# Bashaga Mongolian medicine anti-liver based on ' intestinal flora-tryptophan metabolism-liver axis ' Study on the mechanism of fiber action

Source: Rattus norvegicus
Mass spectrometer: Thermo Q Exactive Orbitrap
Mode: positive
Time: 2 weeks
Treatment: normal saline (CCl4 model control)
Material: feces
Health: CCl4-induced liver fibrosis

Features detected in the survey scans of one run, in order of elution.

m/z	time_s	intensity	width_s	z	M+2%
295.2633	733	1.6e6	6	-	-
403.3573	733	1.1e6	9	-	-
439.3183	733	4.9e5	11	-	-
417.3362	733	4.4e5	11	-	-
162.1126	733	4.0e5	105	-	-
617.8321	733	2.2e5	47	-	-
693.3300	733	1.7e5	51	-	-
109.0229	735	1.5e6	8	-	-
369.3517	735	1.5e6	15	1	-
109.5221	735	5.0e5	13	-	-
110.5190	735	4.1e5	11	-	-
399.3258	735	3.2e5	8	-	-
126.0665	735	2.7e5	41	-	-
181.9494	735	2.2e5	8	-	-
553.3898	737	1.7e6	11	1	-
531.4083	737	1.2e6	9	-	-
401.3415	737	1.1e6	8	-	-
114.1282	737	7.6e5	75	-	-
377.3204	737	6.4e5	9	-	-
301.1257	737	4.3e5	21	-	-
248.1494	737	3.5e5	19	-	-
235.1330	737	3.0e5	43	-	-
486.4309	737	2.6e5	11	-	-
123.9411	737	2.1e5	19	-	-
833.4788	737	1.9e5	15	-	-
279.1998	737	1.9e5	32	-	-
392.3848	737	1.9e5	13	-	-
133.5302	739	4.5e5	45	-	-
641.4746	739	4.4e5	19	1	-
354.1910	739	3.8e5	41	-	-
145.9806	739	3.3e5	47	-	-
211.0103	739	1.9e5	28	-	-
184.2063	739	1.9e5	15	-	-
335.1231	739	1.1e5	30	-	-
381.3516	741	1.9e6	13	1	-
165.0912	741	1.8e6	8	-	-
629.4752	741	1.6e6	21	1	-
589.4830	741	1.5e6	13	1	-
362.8996	741	1.4e6	58	-	-
659.4855	741	1.1e6	34	-	-
